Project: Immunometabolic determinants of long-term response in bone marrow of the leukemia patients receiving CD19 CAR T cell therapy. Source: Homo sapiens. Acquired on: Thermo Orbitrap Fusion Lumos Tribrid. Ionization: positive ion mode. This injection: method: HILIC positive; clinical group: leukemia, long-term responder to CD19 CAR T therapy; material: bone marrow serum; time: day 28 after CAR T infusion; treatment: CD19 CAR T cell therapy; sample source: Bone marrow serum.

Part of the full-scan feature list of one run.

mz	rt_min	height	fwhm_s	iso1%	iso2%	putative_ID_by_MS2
83.0603	3.58	2.2e6	13	-	-
210.9931	3.67	2.9e6	39	-	-
122.0964	3.68	5.1e6	8	-	-	C8H12N+
252.0197	3.72	5.5e6	40	-	-
125.1073	3.72	3.0e6	25	-	-	C7H13N2+
83.0603	3.72	2.2e6	6	-	-
122.0964	3.73	5.2e6	5	-	-	C8H12N+
102.1277	3.73	2.6e6	13	-	-	C6H16N+
278.1387	3.73	2.3e6	56	-	-	C15H20NO4+
125.1073	3.81	2.7e6	29	-	-	C7H13N2+
74.0964	3.83	4.6e6	11	6	-
114.0662	3.84	4.2e7	3	3	-	C4H8N3O+
122.0964	3.86	4.6e6	2	-	-	C8H12N+
114.0662	3.89	1.3e8	4	-	-	C4H8N3O+
102.1277	3.90	2.6e6	10	-	-	C6H16N+
122.0964	3.91	4.8e6	35	-	-	C8H12N+
74.0964	3.97	4.0e6	3	-	-
102.1277	3.98	2.2e6	13	-	-	C6H16N+
114.0662	4.02	6.4e8	7	-	-	C4H8N3O+
137.0457	4.03	3.1e6	3	-	-
74.0964	4.07	4.2e6	5	-	-
136.0481	4.11	3.1e6	11	-	-
136.0482	4.14	3.2e6	13	-	-
114.0662	4.15	8.0e8	8	-	-	C4H8N3O+
74.0964	4.16	4.3e6	6	-	-
114.0614	4.18	4.3e6	8	-	-
227.1252	4.19	7.6e7	21	-	-	C8H15N6O2+
115.0629	4.19	9.7e6	21	-	-
114.0751	4.21	2.1e6	7	-	-
228.1285	4.22	6.5e6	21	-	-
114.0662	4.23	8.5e8	10	4	-	C4H8N3O+
114.0663	4.25	8.0e8	3	5	-	C4H8N3O+
250.1048	4.28	1.4e7	13	10	-
114.0709	4.29	8.0e6	11	3	-
125.1072	4.31	2.5e6	4	-	-	C7H13N2+
202.1802	4.33	6.4e6	15	-	-	4-Hydroxy-1-(2-hydroxyethyl)-2,2,6,6-tetramethylpiperidine, C11H23NO2 [M+H]+
137.0391	4.35	2.3e6	8	-	-
125.1073	4.36	2.7e6	4	-	-	C7H13N2+
306.0053	4.40	4.2e6	14	-	-
138.0488	4.41	3.2e7	14	3	-
138.0426	4.41	8.2e6	13	5	-
83.0603	4.41	2.0e6	6	-	-
137.0458	4.42	5.7e8	13	0	-
273.0844	4.42	1.8e7	10	10	1	C10H9N8O2+
159.0277	4.42	6.8e6	13	-	-
115.0695	4.42	3.8e6	5	-	-
137.0484	4.45	6.0e6	15	-	-
137.0530	4.48	3.9e6	2	-	-
122.0964	4.49	3.8e6	2	-	-	C8H12N+
122.0964	4.52	4.0e6	6	-	-	C8H12N+
114.0662	4.53	2.6e7	7	4	-
125.1073	4.58	3.0e6	8	-	-	C7H13N2+
138.0491	4.59	4.2e6	5	-	-
83.0603	4.59	2.2e6	6	-	-
252.0197	4.61	4.0e6	35	-	-
210.9931	4.66	2.0e6	36	-	-
234.0432	4.68	4.5e6	15	-	-	C8H12NO5S+
83.0603	4.68	2.3e6	5	-	-
269.0995	4.74	2.1e6	29	-	-	C17H17OS+
83.0603	4.75	2.6e6	18	6	-
125.1073	4.82	3.2e6	29	-	-	C7H13N2+
111.0552	4.82	2.1e6	5	-	-
122.0964	4.86	2.4e6	2	-	-	C8H12N+
122.0964	4.91	2.2e6	5	-	-
111.0553	4.97	2.6e6	8	-	-
74.0964	5.08	1.2e7	17	5	-
428.3731	5.09	5.0e6	5	30	5
426.3578	5.10	2.9e7	5	27	-	C25H48NO4+
124.0869	5.10	2.6e6	53	-	-	C6H10N3+
424.3422	5.14	1.6e7	4	29	-	C25H46NO4+
166.0723	5.14	3.3e6	12	9	-	C6H8N5O+
125.1073	5.15	2.3e6	7	-	-	C7H13N2+
400.3420	5.16	2.1e7	4	24	4	C23H46NO4+
398.3264	5.18	4.1e6	5	26	-	CAR 16:1, C23H43NO4 [M+H]+
370.2951	5.24	9.0e6	3	25	-	CAR 14:1, C21H39NO4 [M+H]+
372.3107	5.24	5.2e6	3	23	-
316.2483	5.24	4.2e6	6	18	3	CAR 10:0, C17H33NO4 [M+H]+
313.1549	5.25	5.7e6	8	23	3	C18H20N2O3 [M+H]+
729.5901	5.25	3.8e6	3	46	-	C41H81N2O6P [M+H]+
731.6046	5.25	2.6e6	4	47	10
703.5741	5.28	2.2e7	4	48	10
368.2795	5.28	4.7e6	3	22	-	C21H38NO4+
701.5589	5.29	1.4e7	3	40	-	C39H78N2O6P+
689.5588	5.29	2.2e6	3	37	11
247.1666	5.30	5.2e6	22	14	-
468.3083	5.30	3.5e6	12	-	-	LPC 14:0, C22H46NO7P [M+H]+
675.5430	5.30	7.4e6	3	40	9	SM 32:1;O2, C37H75N2O6P [M+H]+
159.0764	5.31	3.5e6	13	7	-
344.2795	5.32	6.8e6	3	19	-
342.2639	5.33	6.5e6	4	21	-	CAR 12:1, C19H35NO4 [M+H]+
74.0964	5.33	2.1e6	3	-	-
111.0553	5.34	4.8e6	26	-	-	C5H7N2O+
174.1026	5.35	6.1e6	4	12	-
480.3447	5.37	5.5e6	3	27	-	C24H51NO6P+
302.2150	5.37	2.8e6	3	17	-	C16H32NO2S+
348.1354	5.37	2.7e6	7	21	-
184.0734	5.42	8.0e6	6	-	-
316.2483	5.43	1.1e7	5	17	3	CAR 10:0, C17H33NO4 [M+H]+
568.3393	5.43	4.8e6	3	27	-
524.3706	5.44	2.0e8	4	29	5
544.3393	5.44	1.9e7	4	26	-
546.3542	5.44	1.1e7	4	33	-
582.4238	5.44	2.2e6	4	-	-
522.3551	5.46	1.2e8	3	28	-
314.2328	5.46	6.8e6	6	18	-	CAR 10:1, C17H31NO4 [M+H]+
510.3554	5.47	7.7e6	3	27	-
520.3401	5.48	1.8e8	3	29	-
510.3917	5.48	3.0e6	3	-	-	C26H57NO6P+
542.3226	5.48	2.7e6	4	38	-
578.3937	5.48	2.7e6	2	-	-
104.1069	5.48	2.2e6	2	-	-
496.3402	5.49	9.1e8	3	27	5	LPC 16:0, C24H50NO7P [M+H]+
518.3223	5.49	1.2e7	4	25	-	LPC 16:0, C24H50NO7P [M+Na]+
554.3931	5.49	1.1e7	2	31	5
508.3762	5.49	7.0e6	4	37	-
178.2879	5.49	5.8e6	3	-	-
478.3303	5.49	3.1e6	2	21	-	C24H49NO6P+
494.3247	5.51	2.3e7	3	27	-
482.3244	5.51	8.8e6	3	25	-
438.2979	5.51	3.8e6	2	-	-	LPE O-16:1, C21H44NO6P [M+H]+
482.3605	5.52	1.3e7	2	28	4	LPC O-16:0, C24H52NO6P [M+H]+
111.0553	5.52	4.0e6	16	6	-	C5H7N2O+
74.0964	5.53	7.3e6	5	-	-
468.3083	5.53	2.1e7	2	25	4	LPC 14:0, C22H46NO7P [M+H]+
247.1442	5.54	1.2e7	6	15	1
188.0706	5.54	4.8e6	5	11	-
526.2924	5.54	3.8e6	2	29	-	C27H45NO7P+
74.0964	5.55	7.8e6	3	-	-
502.2922	5.55	5.0e6	3	30	-
480.3081	5.57	6.9e6	2	25	-	C23H47NO7P+
478.2927	5.59	1.3e7	2	24	-	LPE 18:2, C23H44NO7P [M+H]+
310.2014	5.59	6.5e6	5	15	2	CAR 10:3, C17H27NO4 [M+H]+
454.2928	5.59	5.9e6	3	22	-	LPE 16:0, C21H44NO7P [M+H]+
288.2171	5.60	4.9e6	3	17	3
86.0964	5.63	8.6e6	3	6	-	C5H12N+
86.0965	5.65	7.3e6	2	7	-	C5H12N+
118.1226	5.65	3.1e6	21	-	-	C6H16NO+
74.0965	5.66	8.8e6	5	5	-
459.2505	5.66	3.2e6	3	26	-
512.3343	5.67	4.5e6	4	24	5
74.0964	5.68	9.7e6	10	4	-
226.0936	5.72	2.1e7	5	8	-	C8H12N5O3+
152.0567	5.72	1.1e7	5	5	-	C5H6N5O+
286.2013	5.72	8.5e6	2	16	-	C15H28NO4+
248.0755	5.72	4.5e6	5	7	-
284.1467	5.72	3.7e6	5	9	-
247.1666	5.75	4.8e6	16	-	-	C12H19N6+
414.3004	5.76	1.2e7	2	27	-	C26H40NO3+
450.3213	5.76	5.3e6	2	29	4	C26H44NO5+
432.3108	5.76	4.8e6	2	26	-	Glycoursodeoxycholic acid, C26H43NO5 [M+H-H2O]+
105.1100	5.77	1.6e7	2	4	-
104.1069	5.79	5.4e8	3	0	-
105.1100	5.79	3.1e7	3	2	-
104.1071	5.81	3.5e8	2	0	-
260.1858	5.82	3.8e6	3	13	-	C13H26NO4+
74.0964	5.83	7.3e6	10	-	-
265.1629	5.87	2.3e6	11	-	-
137.0458	5.88	6.4e6	4	5	1
104.1071	5.93	1.8e7	2	-	-	C5H14NO+
74.0964	5.96	3.3e6	7	-	-
246.1701	6.02	2.6e6	6	12	-
265.1183	6.12	5.3e6	3	15	1	C13H17N2O4+
74.0964	6.12	2.2e6	13	-	-
173.1285	6.19	2.0e6	4	8	-	C8H17N2O2+
265.1183	6.20	2.6e6	3	14	-
509.3346	6.21	3.2e6	3	25	4	C24H50N2O7P+
132.1019	6.22	3.7e6	4	6	-
264.1595	6.24	1.4e7	27	-	-	C15H22NO3+
118.1226	6.26	5.6e6	7	7	-	C6H16NO+
232.1545	6.28	2.8e7	4	12	1	CAR 4:0, C11H21NO4 [M+H]+
267.0587	6.33	4.0e6	3	10	-
106.0862	6.34	2.7e6	11	5	-	Diethanolamine, C4H11NO2 [M+H]+
103.0866	6.34	2.2e6	3	-	-	C4H11N2O+
265.1771	6.40	2.6e6	13	13	-
137.0710	6.45	8.6e6	2	7	-	1-Methylnicotinamide, C7H9N2O [M]+
158.1176	6.45	5.5e6	3	8	-
118.0863	6.46	6.1e6	12	-	-
121.0841	6.47	1.5e7	2	-	-
120.0808	6.48	2.7e7	2	-	-
171.1127	6.50	1.4e7	5	8	-
167.0895	6.51	9.8e7	5	8	-
166.0864	6.51	9.4e7	5	-	-	Phenylalanine, C9H11NO2 [M+H]+
121.0840	6.51	4.9e7	5	7	-
120.0808	6.51	4.8e7	4	1	8
104.0575	6.51	6.5e6	5	6	2
103.0542	6.51	6.2e6	5	-	-
119.0685	6.51	2.2e6	4	7	5
118.0651	6.52	6.7e6	5	-	-
227.0792	6.52	5.4e6	4	11	-
146.0600	6.52	4.1e6	4	11	-	C9H8NO+
144.0808	6.52	2.9e6	4	18	-	C10H10N+
188.0706	6.53	6.4e7	4	12	-
205.0971	6.53	5.4e7	4	11	1	C11H13N2O2+
159.0917	6.53	3.9e6	4	10	-	C10H11N2+
130.0862	6.56	2.1e7	2	10	-	C6H12NO2+
86.0964	6.58	1.5e7	3	4	-	C5H12N+
167.1629	6.58	1.4e7	6	6	-
159.1128	6.58	3.1e6	6	9	-	C7H15N2O2+
132.1018	6.60	5.6e7	5	0	-
209.0920	6.60	8.1e6	4	11	-	Kynurenine, C10H12N2O3 [M+H]+
133.1052	6.60	3.8e6	5	3	-
192.0655	6.60	2.1e6	4	12	-	C10H10NO3+
144.1019	6.60	2.7e8	5	0	-
130.0863	6.60	5.1e7	6	6	-	C6H12NO2+
145.1050	6.60	2.0e7	5	3	-
86.0964	6.60	1.7e7	2	6	-	C5H12N+
84.0807	6.60	9.8e6	5	6	-	C5H10N+
202.1550	6.60	3.9e6	5	10	-	C9H20N3O2+
131.0896	6.63	3.2e6	4	-	-
218.1387	6.64	4.0e7	3	11	1
119.0896	6.65	1.3e7	2	-	-
184.0903	6.66	3.9e6	5	9	4
235.1654	6.67	2.4e6	4	13	-	C10H23N2O4+
118.0862	6.68	3.2e8	5	5	-
140.0682	6.68	1.1e7	5	5	-
176.1394	6.68	3.0e6	6	9	-
257.1473	6.68	2.5e6	4	11	-
131.1179	6.72	2.7e6	3	7	-	C6H14N2O [M+H]+
286.1075	6.73	5.3e6	4	16	-	C16H16NO4+
223.1078	6.76	2.8e6	5	12	-	C11H15N2O3+
132.1019	6.77	6.0e7	5	7	-
86.0964	6.77	2.8e7	5	6	-	C5H12N+
220.1081	6.77	4.5e6	6	11	-	C11H14N3O2+
84.9112	6.80	7.0e6	2	-	-
106.0862	6.80	4.8e6	7	5	-	Diethanolamine, C4H11NO2 [M+H]+
86.9086	6.80	3.0e6	2	-	-
84.9112	6.82	1.0e7	3	-	-
156.0421	6.84	6.9e6	2	3	6
176.8754	6.84	4.7e6	8	-	-
112.8957	6.84	3.5e6	2	-	-
208.0137	6.84	3.0e6	2	-	-
414.8974	6.85	2.7e6	6	10	-
308.8499	6.85	2.2e6	6	-	-
332.8944	6.88	2.2e8	5	6	29
234.9174	6.88	2.2e8	5	4	23
136.9402	6.88	1.9e8	5	2	15
430.8712	6.88	3.4e7	4	9	34
528.8480	6.88	2.5e7	4	10	42
626.8250	6.88	9.3e6	4	13	50
336.8903	6.88	6.2e6	4	6	5
166.9507	6.88	4.1e6	6	5	15
238.9133	6.88	3.3e6	5	6	-
724.8016	6.88	2.4e6	4	19	64
316.9204	6.91	7.0e6	6	7	23
218.9434	6.91	5.9e6	8	-	-
267.1106	6.92	4.8e6	3	10	6
176.0109	6.92	4.2e6	3	5	6
229.1548	6.94	5.6e6	9	12	-	C11H21N2O3+
138.0549	6.94	3.9e6	3	7	-	C7H8NO2+
118.0862	6.95	3.5e6	9	6	-
150.0584	6.98	9.7e6	4	5	4	Methionine, C5H11NO2S [M+H]+
133.0318	6.98	2.4e6	4	5	4	C5H9O2S+
106.0862	7.00	3.6e6	9	4	-	Diethanolamine, C4H11NO2 [M+H]+
282.1197	7.01	8.0e6	4	11	1
157.0971	7.03	2.2e7	5	8	-	C7H13N2O2+
264.1591	7.06	1.0e7	16	15	1	C15H22NO3+
235.1804	7.06	6.2e6	24	13	-	C14H23N2O+
242.0783	7.10	2.7e6	5	10	-
204.1224	7.11	4.5e8	5	10	1	C9H18NO4+
226.1044	7.11	7.3e6	4	9	-
160.0963	7.11	3.3e6	5	7	-
85.0281	7.13	5.7e6	5	4	-	C4H5O2+
85.0283	7.15	2.1e6	3	-	-	C4H5O2+
219.0264	7.19	4.4e6	7	7	-
104.0705	7.19	3.1e6	6	5	-
148.0967	7.20	2.0e6	5	8	-	C6H14NO3+
76.0756	7.21	6.3e6	2	9	-
203.0525	7.23	7.1e7	5	6	1
76.0757	7.23	1.5e7	2	4	-
383.1156	7.23	6.4e6	5	13	3
151.1440	7.23	4.3e6	2	-	-	C6H19N2O2+
126.1364	7.24	1.0e8	4	6	1
80.1309	7.24	6.0e7	4	5	-
118.0862	7.24	1.7e7	5	5	1
72.0807	7.24	8.1e6	5	5	-
180.0492	7.24	5.2e6	6	4	-
125.1303	7.24	2.0e6	4	-	-
80.1310	7.25	6.4e7	4	5	-
399.2144	7.26	8.8e6	2	-	-
317.2116	7.26	7.6e6	2	-	-
98.0576	7.26	3.4e6	3	-	-
391.1644	7.26	2.8e6	2	-	-
182.0812	7.26	2.7e6	3	-	-	Tyrosine, C9H11NO3 [M+H]+
309.1614	7.26	2.3e6	2	-	-
170.1004	7.27	1.4e8	2	5	1
334.1065	7.27	1.0e8	3	10	2
252.1035	7.27	2.6e7	2	7	-
416.1096	7.27	2.3e7	3	12	-
162.0501	7.27	1.9e7	2	5	-
326.0563	7.27	1.5e7	2	9	-
226.0452	7.27	4.7e6	3	8	-
408.0594	7.27	3.1e6	2	-	-
244.0534	7.27	3.0e6	2	-	-
563.2200	7.27	2.8e6	2	-	-
169.0942	7.27	2.7e6	2	-	-
389.1486	7.27	2.6e6	3	-	-
158.0672	7.27	2.5e6	6	-	-	C4H8N5O2+
307.1457	7.27	2.0e6	2	-	-
498.1124	7.28	1.6e7	2	15	-
580.1152	7.28	8.2e6	2	24	-
662.1183	7.28	3.2e6	2	-	-
490.0621	7.28	2.3e6	2	-	-
160.0345	7.29	4.1e7	3	5	-
324.0407	7.29	3.4e7	3	9	-
116.0706	7.29	1.8e7	4	8	-
406.0437	7.29	1.0e7	3	14	-
242.0377	7.29	1.0e7	3	6	-
488.0465	7.29	7.7e6	3	16	-
570.0494	7.29	4.6e6	3	21	-
202.0311	7.29	2.8e6	3	-	-
652.0518	7.29	2.1e6	3	-	-
284.0343	7.29	2.1e6	3	-	-
135.0028	7.30	4.6e6	8	-	-
299.0091	7.31	4.9e6	7	-	-
105.9956	7.33	7.2e6	7	-	-
268.9986	7.34	1.3e9	7	7	1
186.9954	7.34	5.4e8	8	4	-
351.0015	7.34	3.9e8	7	-	-
353.0060	7.34	7.2e6	7	9	-
104.9965	7.34	2.4e6	9	-	-
433.0045	7.35	3.6e8	7	11	2
515.0073	7.35	1.8e8	7	12	3
597.0107	7.35	6.1e7	7	15	4
679.0132	7.35	2.4e7	7	20	5
761.0159	7.35	1.5e7	6	19	5
392.0165	7.35	2.8e6	2	-	-
254.9828	7.35	2.7e6	7	-	-
228.0105	7.35	2.6e6	3	-	-
104.9923	7.36	2.9e8	9	-	-
352.0048	7.36	3.5e7	7	-	-
169.9858	7.36	6.9e6	3	-	-
333.9920	7.36	6.4e6	3	-	-
188.9995	7.36	4.6e6	8	-	-
251.9889	7.36	3.8e6	3	-	-
415.9951	7.36	3.3e6	2	-	-
497.9979	7.36	2.1e6	2	-	-
178.2896	7.37	3.9e6	2	-	-
148.0039	7.37	2.0e6	2	-	-
225.0347	7.39	6.7e6	4	7	-
285.0556	7.39	2.0e6	4	-	-
502.0259	7.44	4.4e6	3	17	17
174.0138	7.45	1.7e7	3	5	-
338.0200	7.45	1.5e7	3	10	14
256.0169	7.45	1.1e7	3	8	-
420.0231	7.45	7.2e6	3	11	16
80.1310	7.45	2.5e6	2	-	-
584.0289	7.45	2.1e6	3	-	-
353.0107	7.47	1.3e7	4	12	-
167.0229	7.48	5.0e7	3	5	1
189.0047	7.48	3.5e7	3	4	1
271.0077	7.48	2.2e7	3	7	-
333.0386	7.48	1.6e7	3	9	-
355.0203	7.48	1.2e7	3	9	-
311.0568	7.48	1.2e7	2	-	-
437.0231	7.48	2.6e6	3	10	-
499.0538	7.48	2.6e6	2	-	-
521.0355	7.48	2.0e6	3	-	-
433.0045	7.52	4.5e7	5	10	-
515.0072	7.52	2.0e7	4	13	-
597.0106	7.52	5.6e6	4	15	-
334.1066	7.52	2.3e6	5	-	-
679.0133	7.53	2.0e6	4	19	-
312.0408	7.56	6.9e6	4	10	10
148.0345	7.56	6.7e6	4	5	-
167.0229	7.59	1.9e7	2	5	1
189.0047	7.59	1.6e7	3	4	-
271.0077	7.59	9.5e6	3	7	-
333.0386	7.59	7.6e6	2	8	-
355.0204	7.59	5.9e6	2	9	-
353.0107	7.59	5.3e6	3	13	-
311.0568	7.59	4.7e6	2	-	-
126.1365	7.62	2.4e6	5	-	-
267.0889	7.63	5.4e6	3	10	4
126.1365	7.68	2.0e6	15	-	-
203.1390	7.77	2.7e6	4	8	-	C9H19N2O3+
184.0944	7.93	3.7e7	4	7	-
134.0188	7.94	7.4e6	6	4	-
132.0655	7.94	2.6e6	2	-	-
162.1125	7.95	8.2e8	4	8	1	C7H16NO3+
323.2177	7.95	3.7e6	3	16	-	C14H31N2O6+
102.0913	7.95	3.3e6	3	5	-
103.0390	7.95	2.3e6	3	-	-	C4H7O3+
163.1092	7.96	2.7e6	4	-	-
90.0549	7.97	2.4e7	4	3	-
162.1219	7.98	3.7e6	5	-	-
132.0767	8.01	9.4e7	4	0	-
154.0587	8.01	1.3e7	4	5	-
136.0481	8.01	6.7e6	4	5	-
176.0407	8.01	5.3e6	4	4	-
133.0800	8.01	4.2e6	4	10	-
188.1030	8.01	2.5e6	4	10	-	C7H14N3O3+
104.9923	8.04	4.6e6	11	2	-
186.9954	8.04	3.1e6	10	4	-
118.0610	8.14	2.8e6	2	9	-	C3H8N3O2+
118.0611	8.16	7.8e6	2	3	3	C3H8N3O2+
164.0293	8.16	5.8e6	8	5	-
229.1548	8.16	5.0e6	8	11	1	C11H21N2O3+
120.0655	8.17	1.2e7	5	4	-	C4H10NO3+
74.0600	8.17	2.4e6	6	4	-
83.0604	8.18	7.4e6	4	4	-	C4H7N2+
